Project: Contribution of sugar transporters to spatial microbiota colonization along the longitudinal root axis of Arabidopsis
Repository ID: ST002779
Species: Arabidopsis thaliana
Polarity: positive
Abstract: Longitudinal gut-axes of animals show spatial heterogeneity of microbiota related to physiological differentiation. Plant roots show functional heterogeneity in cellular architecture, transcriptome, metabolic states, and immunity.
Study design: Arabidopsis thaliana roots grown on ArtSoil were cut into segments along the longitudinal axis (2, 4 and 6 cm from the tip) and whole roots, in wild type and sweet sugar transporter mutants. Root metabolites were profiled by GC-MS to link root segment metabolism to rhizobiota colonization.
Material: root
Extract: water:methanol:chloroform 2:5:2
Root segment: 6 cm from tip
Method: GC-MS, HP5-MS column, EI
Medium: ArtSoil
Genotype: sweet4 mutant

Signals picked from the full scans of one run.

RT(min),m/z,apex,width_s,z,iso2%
21.47,282.0,2.0e4,2,-,-
21.47,341.0,1.9e4,2,1,26
21.61,204.1,7.0e4,2,1,10
21.62,217.1,3.6e4,3,-,-
21.63,191.0,2.5e4,2,1,-
21.95,73.1,1.9e5,2,1,-
21.95,103.0,4.4e4,2,1,9
21.95,133.0,1.9e4,2,-,-
21.95,131.0,1.8e4,2,-,-
21.95,324.2,2.2e5,2,1,10
21.95,361.2,1.9e5,2,1,16
21.95,217.1,1.5e5,2,1,15
21.95,169.1,5.7e4,1,1,9
21.95,271.1,5.3e4,1,1,13
21.95,243.1,5.3e4,1,1,28
21.95,129.0,5.2e4,2,1,-
21.95,450.2,4.3e4,1,1,23
21.95,191.1,3.4e4,2,-,-
21.95,205.1,2.7e4,2,-,-
21.95,309.1,2.6e4,2,1,16
21.95,319.1,2.0e4,2,1,18
21.95,117.0,1.9e4,2,1,-
21.99,204.1,1.8e5,2,1,9
21.99,191.1,3.8e4,2,-,-
22.15,73.1,7.7e4,2,-,-
22.15,354.2,2.2e4,2,-,-
22.15,355.1,9.4e4,2,1,25
22.15,221.1,8.9e4,2,1,14
22.15,281.0,7.6e4,2,1,19
22.15,295.1,3.3e4,2,1,19
22.15,341.0,2.5e4,2,1,25
22.16,429.1,6.5e4,2,1,28
22.16,503.1,2.2e4,2,1,-
22.75,361.2,2.0e4,2,1,16
22.75,217.1,4.1e4,3,-,-
22.88,281.0,6.0e4,3,1,20
22.88,73.1,5.1e4,3,-,-
22.88,221.1,6.8e4,2,1,15
22.88,355.1,6.6e4,2,1,24
22.88,295.1,2.4e4,2,1,20
22.88,341.0,1.9e4,3,1,25
22.88,429.1,4.8e4,2,1,-
23.06,297.1,2.9e4,2,1,18
23.33,129.0,2.5e4,2,-,-
23.33,343.3,2.3e4,2,1,7
23.33,382.4,2.3e4,2,1,7
23.52,83.1,5.1e4,2,1,-
23.52,129.1,4.1e4,2,1,-
23.52,255.2,3.7e4,2,1,17
23.52,394.4,2.9e4,2,1,7
23.52,133.1,2.2e4,3,-,-
23.52,69.1,2.1e4,2,1,-
23.52,81.1,2.0e4,2,-,-
23.52,159.1,1.8e4,2,-,-
23.52,484.5,3.0e4,2,1,12
23.68,217.1,3.6e4,3,-,-
23.68,393.2,2.6e4,2,1,19
23.68,73.1,5.0e4,5,-,-
23.70,295.1,1.9e4,2,-,-
23.71,221.1,5.4e4,3,1,15
23.71,355.1,5.1e4,3,1,26
23.71,281.0,5.0e4,3,1,20
23.71,429.1,3.6e4,3,1,29
23.92,129.1,1.8e5,2,1,22
23.92,73.1,6.6e4,3,1,-
23.92,95.1,5.8e4,2,-,-
23.92,75.0,5.1e4,3,-,-
23.92,161.1,4.4e4,2,-,-
23.92,159.1,4.4e4,2,-,-
23.92,109.1,3.8e4,2,-,-
23.92,217.1,3.8e4,3,-,-
23.92,135.1,3.6e4,2,-,-
23.92,160.1,3.4e4,2,-,-
23.92,93.1,2.9e4,2,-,-
23.92,120.1,2.8e4,2,-,-
23.92,79.1,2.7e4,3,-,-
23.92,69.1,2.7e4,2,-,-
23.92,91.1,2.6e4,2,-,-
23.92,123.1,2.3e4,2,1,-
23.92,148.1,2.2e4,3,-,-
23.92,146.1,2.0e4,2,-,-
23.92,83.1,1.9e4,2,-,-
23.92,175.1,1.8e4,2,1,-
23.93,396.4,2.0e5,2,1,6
23.93,357.4,1.8e5,2,1,4
23.93,381.4,8.2e4,2,1,6
23.93,486.5,8.1e4,2,1,12
23.93,145.1,6.1e4,2,-,-
23.93,121.1,6.1e4,2,1,-
23.93,255.2,5.2e4,2,1,10
23.93,356.3,5.1e4,2,-,-
23.93,107.1,4.9e4,2,-,-
23.93,119.1,4.8e4,2,-,-
23.93,81.1,4.5e4,2,1,-
23.93,133.1,4.4e4,2,-,-
23.93,105.1,4.0e4,2,-,-
23.93,275.3,3.6e4,2,1,5
23.93,163.1,3.4e4,2,1,27
23.93,143.1,3.2e4,2,-,-
23.93,213.2,3.1e4,2,-,-
23.93,149.1,3.1e4,3,1,-
23.93,85.1,2.9e4,2,1,6
23.93,71.1,2.7e4,2,1,-
23.93,173.1,2.7e4,2,-,-
23.93,471.4,2.5e4,2,1,10
23.93,203.2,2.3e4,2,-,-
23.93,97.1,2.2e4,2,1,-
23.93,111.1,2.1e4,2,1,23
23.93,177.1,1.9e4,2,1,-
23.93,155.1,1.9e4,2,-,-
24.68,221.1,3.9e4,3,1,14
24.68,281.0,3.9e4,4,1,-
24.68,355.1,3.4e4,3,1,26
24.68,429.1,2.4e4,3,1,27
24.68,204.1,2.0e4,3,-,-
24.68,73.1,4.3e4,4,-,-
24.68,217.1,3.6e4,4,1,12
24.69,361.2,5.7e4,3,1,17
25.85,221.1,2.6e4,4,1,-
25.85,355.1,2.3e4,3,1,26
